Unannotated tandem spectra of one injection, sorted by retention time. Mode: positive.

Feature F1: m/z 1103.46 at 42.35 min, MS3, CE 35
[m=314.349;h=37 m=405.425;h=11 m=730.438;h=7 m=769.642;h=20 m=890.406;h=23 m=925.646;h=28 m=985.523;h=67 m=1019.469;h=28 m=1052.467;h=25 m=1055.560;h=50 m=1062.617;h=20 m=1065.418;h=36 m=1070.423;h=100 m=1071.825;h=31 m=1079.799;h=87 m=1083.464;h=25 m=1085.971;h=16 m=1086.630;h=24]

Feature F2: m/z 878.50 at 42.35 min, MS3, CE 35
[m=502.362;h=9 m=609.406;h=6 m=616.440;h=4 m=617.382;h=15 m=634.499;h=100 m=746.530;h=19 m=781.429;h=3 m=860.554;h=8 m=861.588;h=25]

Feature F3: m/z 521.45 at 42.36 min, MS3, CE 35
[m=234.830;h=6 m=261.044;h=34 m=269.993;h=6 m=317.910;h=20 m=334.252;h=6 m=382.728;h=10 m=391.358;h=100 m=408.218;h=39 m=409.276;h=6 m=431.187;h=7 m=439.769;h=45 m=455.316;h=89 m=456.077;h=8 m=464.500;h=24 m=480.384;h=6 m=502.455;h=6 m=512.413;h=18 m=513.118;h=27]

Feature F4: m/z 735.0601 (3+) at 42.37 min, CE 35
[m=277.140;h=5 m=568.274;h=5 m=635.545;h=5 m=643.288;h=33 m=790.230;h=26 m=810.271;h=6 m=818.826;h=78 m=874.075;h=15 m=874.779;h=10 m=882.812;h=21 m=964.305;h=100 m=965.270;h=8 m=1955.466;h=16 m=1961.842;h=8 m=1969.723;h=7 m=1970.912;h=10 m=1972.227;h=9 m=1984.563;h=10]

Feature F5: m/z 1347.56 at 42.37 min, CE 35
[m=776.536;h=38 m=873.994;h=51 m=960.281;h=38 m=992.871;h=46 m=994.817;h=39 m=1086.161;h=62 m=1139.266;h=54 m=1204.625;h=41 m=1255.053;h=37 m=1282.164;h=42 m=1294.611;h=58 m=1308.609;h=41 m=1317.755;h=98 m=1318.590;h=89 m=1321.225;h=81 m=1322.632;h=49 m=1323.350;h=100 m=1331.266;h=44]

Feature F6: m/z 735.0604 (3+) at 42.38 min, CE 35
[m=249.196;h=5 m=277.122;h=5 m=568.219;h=4 m=579.060;h=5 m=625.351;h=3 m=635.467;h=3 m=637.581;h=7 m=643.224;h=31 m=723.677;h=4 m=790.286;h=28 m=818.731;h=79 m=874.238;h=18 m=882.757;h=24 m=946.641;h=6 m=955.541;h=3 m=964.324;h=100 m=1942.936;h=9 m=1977.393;h=6]

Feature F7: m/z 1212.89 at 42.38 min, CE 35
[m=986.840;h=26 m=992.362;h=44 m=1046.935;h=37 m=1058.552;h=44 m=1065.742;h=29 m=1086.673;h=33 m=1092.690;h=25 m=1093.620;h=30 m=1168.827;h=27 m=1172.247;h=43 m=1173.732;h=87 m=1175.391;h=99 m=1183.849;h=27 m=1185.594;h=28 m=1188.207;h=43 m=1190.130;h=70 m=1195.922;h=28 m=1198.126;h=100]

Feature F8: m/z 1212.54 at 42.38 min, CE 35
[m=652.570;h=50 m=848.974;h=48 m=881.690;h=47 m=928.860;h=88 m=983.751;h=50 m=989.168;h=55 m=994.388;h=52 m=1058.375;h=76 m=1114.286;h=62 m=1122.746;h=66 m=1165.994;h=51 m=1179.828;h=99 m=1184.310;h=56 m=1189.697;h=65 m=1192.168;h=100 m=1194.492;h=48 m=1196.188;h=64 m=1197.576;h=47]

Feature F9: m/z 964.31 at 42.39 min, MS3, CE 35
[m=627.513;h=21 m=628.643;h=14 m=640.714;h=11 m=641.753;h=11 m=644.271;h=38 m=759.496;h=16 m=810.084;h=88 m=818.723;h=89 m=868.454;h=15 m=888.123;h=13 m=889.473;h=24 m=898.196;h=23 m=907.615;h=14 m=910.585;h=11 m=938.422;h=16 m=946.666;h=100 m=947.461;h=21 m=955.629;h=24]

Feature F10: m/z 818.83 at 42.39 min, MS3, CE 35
[m=365.042;h=17 m=367.245;h=21 m=417.343;h=19 m=452.431;h=26 m=464.117;h=22 m=480.337;h=34 m=577.454;h=43 m=627.543;h=25 m=635.493;h=25 m=644.691;h=53 m=676.167;h=17 m=676.896;h=18 m=684.972;h=33 m=752.697;h=78 m=800.974;h=26 m=801.641;h=57 m=810.012;h=100 m=810.682;h=34]

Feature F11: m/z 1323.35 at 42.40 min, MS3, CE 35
[m=644.023;h=9 m=747.821;h=5 m=1283.865;h=100]

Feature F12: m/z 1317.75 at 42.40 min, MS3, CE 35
[m=538.333;h=100]

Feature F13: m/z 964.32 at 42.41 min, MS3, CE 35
[m=400.262;h=17 m=478.217;h=34 m=627.505;h=15 m=644.499;h=91 m=752.526;h=15 m=790.049;h=18 m=810.304;h=45 m=818.676;h=100 m=868.460;h=31 m=889.207;h=41 m=898.211;h=23 m=907.283;h=37 m=937.950;h=16 m=945.986;h=16 m=946.691;h=27 m=947.321;h=94 m=955.028;h=19 m=955.965;h=72]

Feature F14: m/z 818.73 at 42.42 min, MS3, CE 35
[m=480.338;h=13 m=549.483;h=13 m=570.461;h=8 m=577.235;h=25 m=578.921;h=13 m=594.407;h=16 m=609.633;h=11 m=627.776;h=20 m=635.441;h=8 m=644.513;h=68 m=685.200;h=27 m=743.229;h=17 m=744.177;h=18 m=752.580;h=40 m=759.503;h=10 m=801.416;h=52 m=809.981;h=100 m=810.688;h=51]

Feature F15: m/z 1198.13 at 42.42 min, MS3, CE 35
[m=546.819;h=22 m=689.892;h=11 m=935.413;h=13 m=983.641;h=100 m=1179.540;h=29]

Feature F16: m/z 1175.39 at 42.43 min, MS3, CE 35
[m=325.819;h=12 m=901.851;h=46 m=1069.037;h=100 m=1106.406;h=63]

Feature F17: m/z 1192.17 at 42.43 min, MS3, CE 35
[m=315.831;h=49 m=658.990;h=51 m=721.414;h=59 m=954.208;h=31 m=961.946;h=100]

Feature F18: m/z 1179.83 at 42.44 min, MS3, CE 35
[m=609.898;h=100 m=959.323;h=59]

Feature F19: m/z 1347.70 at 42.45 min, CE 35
[m=1009.658;h=36 m=1060.366;h=35 m=1168.719;h=52 m=1235.112;h=34 m=1274.218;h=26 m=1279.432;h=30 m=1299.441;h=32 m=1303.258;h=42 m=1304.453;h=53 m=1306.063;h=100 m=1307.876;h=44 m=1313.080;h=34 m=1314.708;h=25 m=1318.488;h=40 m=1321.145;h=25 m=1323.018;h=27 m=1323.796;h=33 m=1332.208;h=48]

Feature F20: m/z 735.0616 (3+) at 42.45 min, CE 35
[m=635.508;h=5 m=637.495;h=7 m=643.229;h=26 m=789.961;h=17 m=790.685;h=13 m=818.580;h=48 m=819.195;h=46 m=874.052;h=21 m=874.690;h=8 m=882.871;h=31 m=964.300;h=100 m=965.212;h=8 m=1889.011;h=6 m=1957.612;h=15 m=1967.421;h=7 m=1969.188;h=9 m=1981.327;h=6 m=1989.111;h=15]

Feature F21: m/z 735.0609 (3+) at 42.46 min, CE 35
[m=277.155;h=8 m=625.377;h=7 m=643.350;h=58 m=790.288;h=50 m=791.181;h=7 m=818.570;h=61 m=819.232;h=64 m=874.378;h=34 m=882.582;h=18 m=883.321;h=23 m=964.099;h=79 m=964.775;h=100 m=1979.166;h=32 m=1983.630;h=9 m=1986.676;h=20 m=1991.617;h=23 m=1995.840;h=83 m=1999.054;h=17]

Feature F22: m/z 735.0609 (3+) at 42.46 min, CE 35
[m=277.174;h=6 m=568.267;h=5 m=625.375;h=4 m=637.569;h=5 m=643.346;h=25 m=790.308;h=29 m=818.719;h=73 m=874.176;h=20 m=882.793;h=28 m=964.297;h=100 m=1917.317;h=6 m=1936.546;h=5 m=1969.747;h=9 m=1974.054;h=4 m=1974.834;h=9 m=1978.622;h=6 m=1988.978;h=4 m=1989.803;h=5]

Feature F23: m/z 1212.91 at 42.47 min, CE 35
[m=750.234;h=40 m=928.524;h=45 m=959.949;h=38 m=963.288;h=55 m=990.957;h=39 m=1008.430;h=51 m=1106.951;h=44 m=1114.572;h=80 m=1155.413;h=53 m=1161.256;h=56 m=1169.201;h=37 m=1175.664;h=91 m=1176.339;h=39 m=1179.157;h=36 m=1186.871;h=100 m=1188.243;h=48 m=1190.910;h=46 m=1198.058;h=62]

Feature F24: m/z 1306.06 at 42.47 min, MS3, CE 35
[m=619.485;h=6 m=981.064;h=14 m=1075.002;h=10 m=1230.793;h=100]

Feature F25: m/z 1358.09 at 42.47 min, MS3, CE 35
[m=747.601;h=100]

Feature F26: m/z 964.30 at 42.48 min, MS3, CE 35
[m=478.403;h=40 m=565.926;h=10 m=610.522;h=11 m=627.541;h=17 m=628.629;h=13 m=644.581;h=22 m=645.771;h=12 m=658.458;h=13 m=743.247;h=11 m=796.087;h=11 m=818.742;h=60 m=868.549;h=21 m=874.604;h=20 m=885.495;h=34 m=898.112;h=21 m=906.858;h=12 m=946.914;h=100 m=947.597;h=14]

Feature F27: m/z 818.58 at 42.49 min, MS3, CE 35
[m=403.468;h=8 m=419.066;h=15 m=452.675;h=13 m=464.335;h=31 m=516.568;h=9 m=547.862;h=16 m=594.602;h=10 m=644.429;h=57 m=645.622;h=10 m=685.425;h=34 m=696.849;h=7 m=753.059;h=32 m=761.532;h=33 m=781.562;h=8 m=796.247;h=7 m=801.424;h=100 m=802.152;h=8 m=810.084;h=98]

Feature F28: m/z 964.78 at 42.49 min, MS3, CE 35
[m=478.224;h=26 m=627.600;h=38 m=644.626;h=71 m=790.315;h=28 m=810.068;h=98 m=818.745;h=100 m=850.143;h=27 m=868.429;h=44 m=869.528;h=54 m=889.601;h=75 m=898.225;h=71 m=898.867;h=48 m=933.848;h=35 m=938.327;h=55 m=947.023;h=99 m=947.814;h=69 m=955.344;h=94 m=956.096;h=37]

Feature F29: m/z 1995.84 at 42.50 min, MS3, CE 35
[m=1922.346;h=31 m=1935.647;h=43 m=1955.850;h=53 m=1957.736;h=100 m=1960.109;h=54 m=1961.413;h=28 m=1966.637;h=42 m=1968.140;h=35 m=1969.354;h=87 m=1971.823;h=75 m=1972.801;h=37 m=1977.355;h=85 m=1981.310;h=50 m=1984.092;h=29 m=1985.754;h=52 m=1988.190;h=43 m=1989.026;h=31 m=1990.201;h=29]

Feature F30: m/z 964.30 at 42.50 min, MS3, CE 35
[m=379.072;h=13 m=594.482;h=19 m=627.541;h=14 m=644.498;h=100 m=754.684;h=12 m=771.723;h=16 m=781.326;h=44 m=809.976;h=27 m=818.492;h=55 m=868.542;h=30 m=889.237;h=36 m=898.221;h=48 m=906.713;h=17 m=932.762;h=20 m=946.464;h=48 m=947.428;h=54 m=948.861;h=13 m=955.768;h=23]

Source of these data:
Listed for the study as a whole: food metagenome, blank sample
Instrument: LTQ-FT (Thermo Fisher Scientific)
Sample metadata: organism: food metagenome; food: Cheese (Parmesan)
Dataset: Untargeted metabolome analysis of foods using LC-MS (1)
